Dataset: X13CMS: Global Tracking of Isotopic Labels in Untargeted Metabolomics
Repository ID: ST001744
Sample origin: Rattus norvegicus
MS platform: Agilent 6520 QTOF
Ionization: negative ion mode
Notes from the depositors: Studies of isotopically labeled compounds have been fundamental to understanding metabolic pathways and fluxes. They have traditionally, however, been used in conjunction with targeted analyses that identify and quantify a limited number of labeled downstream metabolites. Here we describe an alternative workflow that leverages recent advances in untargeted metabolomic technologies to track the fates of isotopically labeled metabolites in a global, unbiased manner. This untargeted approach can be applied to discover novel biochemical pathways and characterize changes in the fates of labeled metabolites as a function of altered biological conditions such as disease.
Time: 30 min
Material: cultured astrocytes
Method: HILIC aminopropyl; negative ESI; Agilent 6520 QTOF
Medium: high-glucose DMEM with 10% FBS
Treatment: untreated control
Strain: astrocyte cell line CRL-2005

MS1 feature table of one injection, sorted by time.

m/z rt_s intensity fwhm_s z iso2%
1272.975 949 2.8e3 41 - -
1266.993 950 4.6e3 139 - -
1277.991 950 4.3e3 129 - -
1433.960 950 2.9e3 91 1 -
1378.969 950 2.8e3 95 - -
1009.488 950 2.6e3 17 - -
1430.988 951 2.5e3 53 - -
1460.966 951 2.5e3 13 - -
1189.959 951 2.5e3 11 - -
1143.994 952 3.2e3 107 - -
1021.502 952 2.9e3 59 - -
1365.968 952 2.8e3 14 - -
938.499 953 5.5e3 157 - -
827.517 953 3.4e3 109 - -
803.983 953 2.8e3 42 - -
1103.503 953 2.7e3 38 - -
1441.983 954 2.9e3 53 - -
1147.953 954 2.7e3 43 - -
1149.987 954 2.5e3 10 - -
820.994 955 1.2e4 203 - -
1254.478 955 3.7e3 122 - -
903.996 955 3.2e3 155 - -
1249.000 955 3.1e3 75 - -
1050.496 955 2.6e3 8 - -
1173.488 955 2.5e3 11 - -
1365.473 955 2.4e3 8 - -
1448.970 956 2.9e3 40 - -
1422.958 956 2.5e3 5 - -
797.515 957 3.7e3 11 - -
890.996 957 3.0e3 21 - -
1503.974 957 2.5e3 6 - -
799.037 958 6.7e3 151 - -
1061.996 958 3.6e3 117 - -
1382.961 958 2.8e3 19 - -
1313.971 958 2.7e3 57 - -
902.995 958 9.9e3 193 - -
1366.971 958 3.3e3 115 - -
1475.959 958 2.6e3 21 - -
1196.519 959 2.8e3 37 - -
1242.464 960 3.0e3 8 - -
1243.976 960 3.0e3 78 - -
1067.996 960 2.7e3 47 - -
1435.958 960 2.6e3 21 - -
130.084 961 2.8e3 22 - -
1523.978 961 2.5e3 21 - -
1486.968 961 2.5e3 12 - -
984.996 962 8.2e3 186 - -
284.266 962 4.2e3 289 - -
1238.001 962 2.8e3 35 1 -
1351.964 963 2.9e3 71 - -
1283.467 963 2.9e3 27 1 -
1214.488 963 2.7e3 12 - -
1132.487 963 2.6e3 20 - -
1255.484 963 2.4e3 17 - -
926.479 964 3.8e3 182 - -
968.486 964 2.7e3 16 - -
613.056 964 2.7e3 21 - -
857.499 964 2.5e3 13 - -
1156.008 964 2.4e3 14 - -
1318.514 964 2.4e3 7 - -
1225.986 965 3.1e3 134 - -
1186.003 965 2.5e3 37 - -
554.037 965 2.5e3 20 - -
739.996 966 3.2e3 174 - -
1265.478 966 2.6e3 16 - -
1104.009 967 2.9e3 98 - -
1445.961 967 2.7e3 44 - -
718.038 968 2.8e3 93 - -
1253.488 968 2.7e3 40 - -
1067.991 968 2.7e3 29 - -
1324.446 968 2.5e3 8 - -
495.170 969 4.0e3 111 - -
932.013 969 3.3e3 121 - -
1469.976 969 2.8e3 24 - -
910.027 969 2.5e3 6 - -
862.011 970 3.0e3 86 - -
1279.985 971 2.8e3 32 - -
1294.463 971 2.6e3 9 - -
1103.499 971 2.5e3 32 - -
1096.008 971 2.5e3 14 - -
1201.477 971 2.4e3 9 - -
447.983 972 3.5e3 8 - -
1160.464 972 3.1e3 149 - -
1045.006 972 2.7e3 25 - -
1424.952 972 2.4e3 5 - -
1339.972 973 2.8e3 24 - -
1285.979 973 2.6e3 27 - -
1065.950 974 2.7e3 22 - -
1050.488 974 3.1e3 64 - -
1318.992 974 3.0e3 47 - -
1196.524 974 2.6e3 6 - -
1460.967 974 2.6e3 17 - -
1155.518 974 2.5e3 7 - -
1258.962 975 2.5e3 22 - -
1530.962 975 2.3e3 5 - -
703.001 976 2.8e3 31 - -
1161.978 976 2.7e3 73 - -
1325.969 977 2.7e3 91 - -
1295.485 978 2.9e3 36 - -
112.985 978 2.7e3 16 - -
1079.470 978 2.4e3 6 - -
1119.466 979 2.7e3 54 - -
1308.986 979 2.4e3 11 - -
1054.977 980 2.7e3 12 - -
843.471 980 2.6e3 4 - -
821.997 981 3.1e3 155 - -
1435.953 981 2.9e3 28 1 -
1336.484 981 2.5e3 23 - -
1136.966 981 2.5e3 15 - -
850.012 982 3.4e3 125 - -
1317.993 982 3.2e3 64 - -
1395.960 982 2.7e3 14 - -
1272.969 982 2.4e3 8 - -
1310.960 982 2.4e3 25 - -
985.996 983 3.1e3 144 - -
1187.969 984 3.0e3 93 - -
212.057 984 2.9e3 38 - -
898.501 984 2.6e3 14 - -
146.983 985 2.9e3 16 - -
1009.485 985 2.9e3 53 - -
130.052 986 4.5e3 83 - -
1132.488 986 2.7e3 22 - -
857.496 986 2.5e3 34 - -
808.959 987 2.4e3 9 - -
392.006 988 3.1e3 27 - -
1021.494 988 2.7e3 25 - -
955.466 988 2.6e3 14 - -
556.012 989 3.6e3 37 - -
972.964 989 2.5e3 17 - -
1266.490 989 2.5e3 5 - -
720.003 989 5.4e3 81 - -
980.501 989 2.9e3 31 - -
939.499 989 2.8e3 55 - -
1062.499 989 2.7e3 20 - -
1228.968 989 2.6e3 9 - -
1022.015 990 3.2e3 61 - -
968.486 990 2.8e3 42 - -
721.999 990 2.8e3 37 - -
1341.954 990 2.7e3 18 - -
1299.938 990 2.6e3 13 - -
943.986 990 2.5e3 15 - -
252.045 991 7.5e3 62 - -
1381.946 991 2.5e3 22 - -
1297.975 991 2.4e3 14 - -
1119.476 992 2.6e3 13 - -
1475.946 992 2.5e3 6 - -
745.041 993 5.8e3 130 - -
1023.978 993 3.0e3 40 - -
1107.965 993 2.7e3 8 - -
964.025 993 2.6e3 53 - -
1073.514 993 2.6e3 18 - -
1312.969 994 3.0e3 11 - -
859.989 994 2.8e3 32 - -
1339.975 994 2.6e3 10 - -
638.012 995 4.3e3 53 - -
474.009 995 3.5e3 41 - -
1184.499 995 3.0e3 39 - -
1255.973 995 2.7e3 53 - -
506.008 995 2.5e3 15 - -
1259.963 995 2.3e3 13 - -
774.497 996 3.2e3 125 - -
1365.959 996 2.8e3 63 - -
1260.950 996 2.6e3 22 - -
882.024 996 2.6e3 48 - -
1433.954 996 2.6e3 6 - -
1358.965 996 2.5e3 6 - -
1268.975 996 2.5e3 15 - -
1452.968 996 2.4e3 12 - -
413.168 997 9.1e3 87 - -
862.005 997 3.6e3 21 - -
1353.950 997 3.2e3 78 - -
941.985 997 2.9e3 45 - -
1387.974 997 2.8e3 16 - -
890.964 997 2.5e3 15 - -
1446.963 998 2.6e3 5 - -
1487.946 998 2.5e3 29 - -
839.005 998 2.5e3 11 - -
663.045 999 5.6e3 198 - -
145.999 999 3.8e3 49 - -
271.084 999 3.4e3 106 - -
1054.952 999 2.6e3 8 - -
718.034 999 2.5e3 26 - -
845.491 999 2.5e3 8 - -
1416.960 999 2.4e3 15 - -
581.043 1000 6.4e3 215 - -
1243.971 1000 2.8e3 40 - -
1105.974 1000 2.7e3 39 - -
1201.471 1000 2.7e3 41 - -
591.045 1000 2.6e3 32 - -
1228.951 1000 2.6e3 23 - -
1296.969 1000 2.6e3 22 - -
1242.461 1000 2.5e3 8 - -
1354.949 1000 2.5e3 41 - -
1236.984 1001 2.9e3 15 - -
1382.939 1001 2.8e3 85 - -
720.980 1001 2.8e3 49 - -
1434.944 1001 2.8e3 84 - -
940.022 1002 3.7e3 149 - -
1276.964 1002 3.0e3 31 - -
1231.976 1002 2.8e3 113 - -
